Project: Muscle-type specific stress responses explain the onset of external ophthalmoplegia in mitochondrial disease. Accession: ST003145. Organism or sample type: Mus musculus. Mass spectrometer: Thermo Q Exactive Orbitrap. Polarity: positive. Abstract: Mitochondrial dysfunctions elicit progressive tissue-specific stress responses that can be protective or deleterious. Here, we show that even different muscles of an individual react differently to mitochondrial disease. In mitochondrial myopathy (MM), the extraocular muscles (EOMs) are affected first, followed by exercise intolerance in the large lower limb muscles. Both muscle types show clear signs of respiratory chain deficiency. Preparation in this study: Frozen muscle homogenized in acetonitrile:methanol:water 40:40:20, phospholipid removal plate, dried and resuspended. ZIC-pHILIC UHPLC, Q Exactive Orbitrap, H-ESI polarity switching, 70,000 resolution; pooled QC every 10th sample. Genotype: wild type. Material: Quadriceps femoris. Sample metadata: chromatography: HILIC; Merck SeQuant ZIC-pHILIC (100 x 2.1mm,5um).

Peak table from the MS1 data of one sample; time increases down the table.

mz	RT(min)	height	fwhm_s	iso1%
204.355	6.45	6.0e5	19	-
203.889	6.45	5.2e5	22	-
86.032	6.45	3.8e5	17	-
284.161	6.47	4.4e5	14	-
195.123	6.47	4.2e5	29	-
162.076	6.49	5.8e5	10	-
145.050	6.51	1.2e6	21	-
100.112	6.51	9.1e5	20	-
197.059	6.51	8.6e5	14	-
60.081	6.51	8.1e5	20	-
191.102	6.51	7.8e5	23	-
204.358	6.51	6.0e5	13	-
84.064	6.51	4.7e5	10	-
102.091	6.53	1.1e6	19	-
70.065	6.53	2.6e5	16	-
207.130	6.54	1.3e6	19	-
58.064	6.54	9.9e5	17	-
204.434	6.54	9.3e5	17	-
59.072	6.54	6.7e5	15	-
319.140	6.54	4.0e5	28	-
203.811	6.56	9.1e5	14	-
328.160	6.56	5.6e5	20	-
138.066	6.56	4.6e5	50	-
144.138	6.58	8.5e5	17	-
141.066	6.58	8.4e5	13	-
193.143	6.58	5.1e5	139	-
203.892	6.60	5.8e5	14	-
60.080	6.60	2.4e5	22	-
204.104	6.62	1.5e6	7	-
203.814	6.64	4.5e5	12	-
259.104	6.66	7.5e5	14	-
187.107	6.66	1.9e5	7	-
234.077	6.68	9.1e5	28	-
136.097	6.68	6.7e5	13	-
102.055	6.68	4.8e5	16	-
145.061	6.68	4.4e5	13	-
178.107	6.68	4.0e5	19	-
128.070	6.68	4.0e5	16	-
118.080	6.70	8.4e5	14	-
248.124	6.70	6.2e5	10	-
150.591	6.70	4.8e5	16	-
321.202	6.72	4.8e5	10	-
321.153	6.72	4.5e5	14	-
186.113	6.72	4.2e5	21	-
231.097	6.72	2.0e5	8	-
206.102	6.72	1.9e5	6	-
132.106	6.74	7.1e5	14	-
72.081	6.74	5.3e5	17	-
510.259	6.74	4.4e5	12	-
164.057	6.74	2.3e5	6	-
178.053	6.74	1.9e5	13	-
59.073	6.76	1.7e6	10	-
189.087	6.76	1.4e6	13	-
84.081	6.76	4.7e5	9	-
83.056	6.76	1.0e5	9	-
118.081	6.78	2.1e6	9	-
118.120	6.78	7.8e5	8	-
370.234	6.78	6.4e5	14	-
173.129	6.78	3.8e5	15	-
144.982	6.78	3.1e5	29	-
160.043	6.78	2.7e5	47	-
84.044	6.78	2.2e5	12	-
160.097	6.78	2.2e5	16	-
358.197	6.78	2.0e5	7	-
184.064	6.80	1.5e6	17	-
148.060	6.80	5.5e5	14	-
212.103	6.80	4.5e5	13	-
343.190	6.80	3.7e5	19	-
274.140	6.80	2.3e5	20	-
56.013	6.80	2.1e5	34	-
170.092	6.80	1.6e5	12	-
69.070	6.82	5.7e5	13	-
84.081	6.82	4.8e5	9	-
84.064	6.82	3.7e5	34	-
70.065	6.82	3.2e5	9	-
140.068	6.82	2.6e5	13	-
176.139	6.82	1.9e5	13	-
121.094	6.82	1.5e5	12	-
203.103	6.82	1.5e5	6	-
315.158	6.83	4.2e5	21	-
95.060	6.83	2.2e5	54	-
490.198	6.83	2.0e5	8	-
61.040	6.85	1.7e6	13	-
118.053	6.85	1.3e6	19	-
118.093	6.85	8.1e5	16	-
118.098	6.85	5.8e5	16	-
118.122	6.85	5.1e5	14	-
202.119	6.85	3.6e5	20	-
219.142	6.85	3.6e5	12	-
222.149	6.85	3.1e5	9	-
334.159	6.87	2.2e5	12	-
392.218	6.87	1.7e5	14	-
118.051	6.89	1.1e6	19	-
333.167	6.89	6.8e5	23	-
112.051	6.89	4.6e5	14	-
291.264	6.89	3.8e5	13	-
255.109	6.89	3.0e5	13	-
384.295	6.89	2.5e5	15	-
80.050	6.89	1.8e5	9	-
120.091	6.91	2.1e6	16	-
119.083	6.91	2.0e6	15	-
366.187	6.91	6.4e5	12	-
162.076	6.91	3.0e5	22	-
118.189	6.91	2.4e5	14	-
332.097	6.91	1.9e5	10	-
257.074	6.91	1.8e5	7	-
395.153	6.93	2.4e5	10	-
329.005	6.93	1.8e5	8	-
221.113	6.95	6.1e5	31	-
166.107	6.95	3.3e5	9	-
141.586	6.95	3.1e5	17	-
67.029	6.95	1.5e5	13	-
141.084	6.97	2.1e6	3	-
137.040	6.97	1.8e6	10	-
103.050	6.97	6.4e5	16	-
136.022	6.97	4.4e5	71	-
242.158	6.97	4.3e5	33	-
137.041	6.99	1.5e6	12	-
235.092	6.99	8.9e5	14	-
146.081	6.99	6.4e5	7	-
252.119	6.99	5.6e5	13	-
85.028	6.99	4.0e5	10	-
401.186	6.99	3.7e5	16	-
102.128	6.99	3.5e5	15	-
384.143	7.01	6.2e5	12	-
60.045	7.01	3.2e5	29	-
236.164	7.01	3.2e5	35	-
439.193	7.01	2.2e5	23	-
59.684	7.01	1.9e5	14	-
137.038	7.03	7.8e5	9	-
137.003	7.03	6.1e5	20	-
148.043	7.03	5.0e5	14	-
386.167	7.03	4.4e5	14	-
133.026	7.03	2.5e5	10	-
442.266	7.03	2.3e5	16	-
191.111	7.03	2.2e5	28	-
270.085	7.05	1.4e6	17	-
56.050	7.05	1.0e6	17	-
151.058	7.05	8.8e5	13	-
310.176	7.05	4.0e5	23	-
69.045	7.05	4.0e5	6	-
61.011	7.07	1.0e6	8	-
182.102	7.07	1.0e6	15	-
119.035	7.07	8.7e5	15	-
134.031	7.07	7.6e5	12	-
211.038	7.07	5.5e5	12	-
166.053	7.07	4.3e5	10	-
105.037	7.07	3.6e5	14	-
74.060	7.07	3.4e5	35	-
178.072	7.07	3.0e5	17	-
160.062	7.07	2.8e5	13	-
138.030	7.07	2.6e5	17	-
55.029	7.07	2.4e5	15	-
249.146	7.07	2.3e5	21	-
176.192	7.07	2.3e5	5	-
73.028	7.07	2.0e5	15	-
110.035	7.07	1.8e5	13	-
491.253	7.07	1.8e5	19	-
358.197	7.07	1.6e5	13	-
87.026	7.09	5.9e5	13	-
59.684	7.09	4.6e5	14	-
175.071	7.09	2.2e5	15	-
165.076	7.09	2.1e5	13	-
222.125	7.09	2.0e5	15	-
67.271	7.09	2.0e5	16	-
150.053	7.11	1.1e6	12	-
102.055	7.11	1.0e6	15	-
228.117	7.11	6.2e5	26	-
361.146	7.11	4.2e5	20	-
269.068	7.11	3.7e5	12	-
133.049	7.11	2.9e5	10	-
136.043	7.11	2.6e5	16	-
388.190	7.11	2.0e5	15	-
57.034	7.11	1.6e5	20	-
314.146	7.13	7.4e5	20	-
398.167	7.13	4.5e5	21	-
137.090	7.13	3.9e5	10	-
326.254	7.13	3.8e5	7	-
347.156	7.13	2.0e5	13	-
480.176	7.14	3.7e5	26	-
150.107	7.14	2.5e5	14	-
269.206	7.14	2.0e5	15	-
67.029	7.14	2.0e5	7	-
137.217	7.14	1.8e5	13	-
102.066	7.14	1.2e5	15	-
229.249	7.14	1.2e5	27	-
146.081	7.16	9.4e5	23	-
137.055	7.16	5.5e5	15	-
133.038	7.16	4.4e5	10	-
165.089	7.16	2.2e5	20	-
74.024	7.16	1.6e5	9	-
55.018	7.16	8.9e4	9	-
327.008	7.18	3.6e5	6	-
327.141	7.18	2.2e5	12	-
307.177	7.18	1.9e5	10	-
272.124	7.18	1.8e5	14	-
256.165	7.18	1.8e5	49	-
57.034	7.18	1.4e5	7	-
372.151	7.20	1.2e6	24	20
313.176	7.20	1.9e5	15	-
